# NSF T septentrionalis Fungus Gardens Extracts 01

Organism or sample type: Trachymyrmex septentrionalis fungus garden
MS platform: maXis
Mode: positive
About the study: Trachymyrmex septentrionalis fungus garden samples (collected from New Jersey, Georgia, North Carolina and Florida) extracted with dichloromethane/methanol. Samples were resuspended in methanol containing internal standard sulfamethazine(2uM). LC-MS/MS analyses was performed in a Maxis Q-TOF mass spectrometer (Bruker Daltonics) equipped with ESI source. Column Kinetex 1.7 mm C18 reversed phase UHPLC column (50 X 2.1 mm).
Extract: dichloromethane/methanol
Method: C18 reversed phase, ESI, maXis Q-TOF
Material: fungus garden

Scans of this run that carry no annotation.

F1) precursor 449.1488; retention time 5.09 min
over 33%:
337.0240
8 to 33%:
338.0331 393.0852
up to 8%:
185.0071 205.1370 222.9037 260.9886 331.1315 339.0238 394.0877

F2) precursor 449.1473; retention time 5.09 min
over 33%:
337.0240 393.0868
8 to 33%:
338.0264
up to 8%:
175.0143 239.0484 253.0698 260.9923 307.0182 339.0265 394.0852

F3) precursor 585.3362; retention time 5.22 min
over 33%:
324.2155 371.2167 372.2232
8 to 33%:
202.1061 216.1209 256.1720 284.1892 318.1266 374.0653 374.4181

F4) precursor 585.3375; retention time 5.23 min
over 33%:
202.1076 324.2158 371.2195
8 to 33%:
216.1222 332.1847 350.2297 372.2197 373.2233 585.3441
up to 8%:
262.1276

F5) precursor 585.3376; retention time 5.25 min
over 33%:
216.1220 371.2155
8 to 33%:
217.1346 324.2256 372.2186 397.2386 585.3404
up to 8%:
202.1090 298.1974 451.5003

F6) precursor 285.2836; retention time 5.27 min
over 33%:
240.2332
8 to 33%:
241.2341 250.0806
up to 8%:
203.1079 217.0993 240.3029 240.8246 266.8601 270.2430

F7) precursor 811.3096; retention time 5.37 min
over 33%:
409.1641 425.1338
8 to 33%:
426.1329 427.1420 517.4745 562.6887 613.1378
up to 8%:
252.1320 408.9951 410.1623

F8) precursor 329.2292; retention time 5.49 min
over 33%:
329.2314
8 to 33%:
195.1394 225.1150 261.1958 268.1204 293.0373 300.1168 311.2355 313.2251 327.2164

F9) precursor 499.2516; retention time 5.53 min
over 33%:
499.2509
8 to 33%:
292.1049 397.9097
up to 8%:
182.0595 247.9358 256.1909 309.2065 348.8112 389.0897 487.0303

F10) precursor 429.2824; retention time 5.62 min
over 33%:
429.2831
8 to 33%:
222.8986 225.1390 275.0833 276.9733 354.2707 365.1872 387.2320 392.1094 427.2722

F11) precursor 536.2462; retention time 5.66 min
over 33%:
356.1943 416.2041 476.2295 536.2520
8 to 33%:
214.1572 232.1684 293.1869 353.1633 477.2301 534.3233

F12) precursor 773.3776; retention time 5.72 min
over 33%:
331.1305 387.1948
8 to 33%:
332.1316 388.1964
up to 8%:
175.0177 275.0768 367.3078 409.1838 443.1859 508.8382

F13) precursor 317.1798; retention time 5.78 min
over 33%:
219.1757
8 to 33%:
176.0898 201.1589 202.1151 213.0962 216.1247 255.0938 257.0674 285.1258 315.2013

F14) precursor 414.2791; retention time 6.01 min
over 33%:
237.1268 315.1756
8 to 33%:
238.1323 316.1771
up to 8%:
203.1099 209.1031 209.1280 211.1105 225.0349 359.2369

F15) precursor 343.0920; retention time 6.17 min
over 33%:
261.0145
8 to 33%:
262.0164 263.0110
up to 8%:
175.1265 200.0412 218.0164 228.0417 233.0225 330.6671 343.0968

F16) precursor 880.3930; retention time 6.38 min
over 33%:
820.3807 880.3968
8 to 33%:
475.9844 508.1601 518.9966 581.3242 595.1370 676.5291 821.3652 863.0258

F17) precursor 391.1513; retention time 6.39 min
over 33%:
391.1525
8 to 33%:
181.9732 185.1290 191.0850 205.9411 312.0972 317.1378 327.1590 338.0964 389.2353

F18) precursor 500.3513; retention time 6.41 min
over 33%:
401.2445 402.2522
8 to 33%:
204.8370 251.1494 253.1168 261.0768 267.1385 294.9876 403.1126 425.3381

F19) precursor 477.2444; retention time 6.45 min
over 33%:
477.2457
8 to 33%:
221.1263 251.1254 287.1852 292.1956 316.1749 330.2815 397.1810
up to 8%:
305.1920 399.1855

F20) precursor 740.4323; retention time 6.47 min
over 33%:
371.2192
8 to 33%:
251.1512 323.1959 373.2276 442.2053 501.7807 553.3161 560.5057 585.0617 740.4255

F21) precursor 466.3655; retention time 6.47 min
over 33%:
367.2658
8 to 33%:
207.1551 213.1291 238.1189 285.0977 323.1721 368.2714 368.3110 388.1691 392.1794

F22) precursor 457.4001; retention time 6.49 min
over 33%:
380.3161 398.3267 457.3990
8 to 33%:
254.0303 334.3145 381.3177 399.3316
up to 8%:
224.0227 353.2504 382.3381

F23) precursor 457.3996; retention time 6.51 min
over 33%:
380.3156 398.3241 457.3996
8 to 33%:
381.3183 399.3293
up to 8%:
190.0890 217.1564 279.1698 282.2780 400.3298

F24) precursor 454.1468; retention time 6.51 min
over 33%:
380.3183 398.3272
8 to 33%:
175.1401 203.1550 336.2838 346.0007 354.3435 434.2101 436.9966 452.2138

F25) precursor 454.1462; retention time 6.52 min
over 33%:
380.3114 398.3292
8 to 33%:
230.0500 273.0965 280.9543 294.1690 323.2069 354.0900 417.1369 451.2253

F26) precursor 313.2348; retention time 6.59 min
over 33%:
295.0872 313.2369
8 to 33%:
202.1063 240.0755 253.0738
up to 8%:
231.0556 235.1636 266.0839 267.0980 297.2819

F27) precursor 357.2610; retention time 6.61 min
over 33%:
357.2611
8 to 33%:
232.0213
up to 8%:
182.1162 205.1178 225.0586 237.1537 260.0200 296.2960 314.2581 327.1724

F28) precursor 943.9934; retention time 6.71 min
over 33%:
943.9890
8 to 33%:
237.0743 359.1963 455.0377 473.2121 526.7789 571.7717 648.2447 752.9827 781.9874

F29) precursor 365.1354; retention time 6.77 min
over 33%:
365.1352
8 to 33%:
193.1289 241.9655 243.0992 249.1037 255.2145 284.2971 293.1874 303.1832 363.2018

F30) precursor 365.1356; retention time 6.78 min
over 33%:
365.1375
8 to 33%:
208.8846 215.9967 233.0704 243.0953 253.0149 284.0960 331.2247 333.1806 363.1089

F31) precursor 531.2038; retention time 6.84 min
over 33%:
495.2256 531.2043
8 to 33%:
267.0880 285.1025 303.1090 413.1469 496.2302
up to 8%:
414.1532 451.3328 477.2214

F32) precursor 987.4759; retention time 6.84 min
over 33%:
531.2023
8 to 33%:
532.2077 533.2016
up to 8%:
479.2625 495.2203 515.2276 534.2053 535.1954 535.2292 643.0900

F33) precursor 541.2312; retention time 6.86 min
over 33%:
479.2621 495.2287 541.2332
8 to 33%:
267.0885 327.0945 377.1562 387.0969 480.2500 481.2652 533.1886

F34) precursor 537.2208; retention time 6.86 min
over 33%:
479.2634
8 to 33%:
379.1259 451.8683 480.2572 481.2709
up to 8%:
264.8906 319.9160 452.3449 461.0204 496.2384

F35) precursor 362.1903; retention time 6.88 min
over 33%:
362.1935
8 to 33%:
207.0781 228.0934 245.1220 246.1235 311.1838 358.2330 360.2584
up to 8%:
231.1105 246.0617

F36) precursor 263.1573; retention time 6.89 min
over 33%:
207.0968 263.1588
8 to 33%:
180.1029 208.0997 216.9867
up to 8%:
188.8216 205.0764 209.0956 229.2422

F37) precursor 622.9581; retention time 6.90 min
over 33%:
322.9741
8 to 33%:
323.9786 324.9669
up to 8%:
227.1948 321.1827 321.2343 325.2282 333.2589 340.9796 351.2945

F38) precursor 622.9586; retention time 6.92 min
over 33%:
322.9753
8 to 33%:
321.1804 323.9742
up to 8%:
315.0349 320.2589 321.2369 322.1859 322.7527 324.9660 340.9896

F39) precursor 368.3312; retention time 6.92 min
over 33%:
368.3305
8 to 33%:
175.1404 199.1425 199.9736 268.9781 283.0830 309.1235 325.1360 347.9423 366.3153

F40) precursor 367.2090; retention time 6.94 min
over 33%:
184.0809 209.1475 215.1747 223.1487 239.0596 251.1585 265.1334 269.2244 284.2902 333.2330

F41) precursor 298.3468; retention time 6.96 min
over 33%:
298.3486
8 to 33%:
195.1176 205.1035 208.0890 223.1115 278.2492
up to 8%:
187.2241 194.0685 200.9711 282.2706

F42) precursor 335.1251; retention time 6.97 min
over 33%:
223.1109
8 to 33%:
168.0763 181.0639 205.0980 219.8729 224.1116 235.2274 252.1709 253.1214 317.1200

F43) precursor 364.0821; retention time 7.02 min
over 33%:
286.0354 364.0845
8 to 33%:
183.0825 203.0246 253.1058 260.0211 287.0406 287.1484 315.0755 361.3592

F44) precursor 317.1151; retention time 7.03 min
over 33%:
260.0183
8 to 33%:
204.9064 226.2536 227.0362 253.0709 261.0160 271.0968 273.0664 282.3141 293.0134

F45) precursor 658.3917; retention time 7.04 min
over 33%:
380.2401
8 to 33%:
276.1042 370.1848 381.2430 599.2563
up to 8%:
268.1121 283.1073 313.1195 382.2568 544.2005

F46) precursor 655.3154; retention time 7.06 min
over 33%:
543.1907 599.2557
8 to 33%:
176.0232 181.0249 283.1076 369.1826 543.2410 544.1968 600.2606 655.3243

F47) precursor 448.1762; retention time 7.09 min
over 33%:
404.1830
8 to 33%:
225.8992 232.0386 247.2031 248.2071 314.1748 361.1846 405.1869 406.1862 431.3365

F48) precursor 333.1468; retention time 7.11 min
over 33%:
240.2697
8 to 33%:
203.0433 229.1001 229.1425 266.8989 284.2620 287.1789 307.9493
up to 8%:
235.0293 331.2116

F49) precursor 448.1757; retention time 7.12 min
over 33%:
404.1866
8 to 33%:
232.0441 405.1940 448.1775
up to 8%:
186.0439 207.1386 233.0422 233.1865 308.1006 406.1823

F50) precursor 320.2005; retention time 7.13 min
over 33%:
171.0661 180.0714
8 to 33%:
179.0845 206.1176 207.1228 225.1297 237.0705 242.1021 255.0713 318.3083

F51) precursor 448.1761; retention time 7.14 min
over 33%:
404.1857
8 to 33%:
232.0396 405.1876 448.1788
up to 8%:
180.0659 223.1402 250.0468 362.0534 387.0762 410.2170

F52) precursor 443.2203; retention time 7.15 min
over 33%:
210.0561 228.0652 331.1261 382.2031
8 to 33%:
184.0395 198.0567 254.1744 270.0781 272.0616 332.1316

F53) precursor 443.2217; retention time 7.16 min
over 33%:
210.0583 228.0687 272.0581 382.2009
8 to 33%:
241.1999 301.1178 330.6956 331.1338 380.2863 399.1815

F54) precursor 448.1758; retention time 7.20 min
over 33%:
404.1857 448.1758
8 to 33%:
405.1883 406.1827
up to 8%:
185.1333 232.0413 233.0477 251.1674 255.2113 404.3107

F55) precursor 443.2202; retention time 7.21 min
over 33%:
210.0571 272.0597 382.2019 383.2099
8 to 33%:
184.0388 228.0676 236.1279 254.1753 256.0723 273.0616

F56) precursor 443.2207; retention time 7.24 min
over 33%:
272.0590 382.2056
8 to 33%:
210.0564 228.0732 254.1820 273.0608 357.1703 383.2089 411.2041 441.2664

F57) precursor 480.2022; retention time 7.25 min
over 33%:
404.1877
8 to 33%:
173.1307 201.0814 210.0572 306.1271 354.6504 357.1781 383.2125 405.1965 480.2044

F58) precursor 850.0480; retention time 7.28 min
over 33%:
808.0028
8 to 33%:
448.1721 808.0805 809.0074
up to 8%:
300.9846 421.2541 427.2096 583.2924 647.0276 728.4023

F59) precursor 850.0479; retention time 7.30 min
over 33%:
807.9958
8 to 33%:
448.1703 808.9933
up to 8%:
258.0006 274.0600 299.2633 404.1921 438.1755 524.4800 675.9792

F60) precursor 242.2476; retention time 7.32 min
over 33%:
242.2510
up to 8%:
204.1071 224.2283
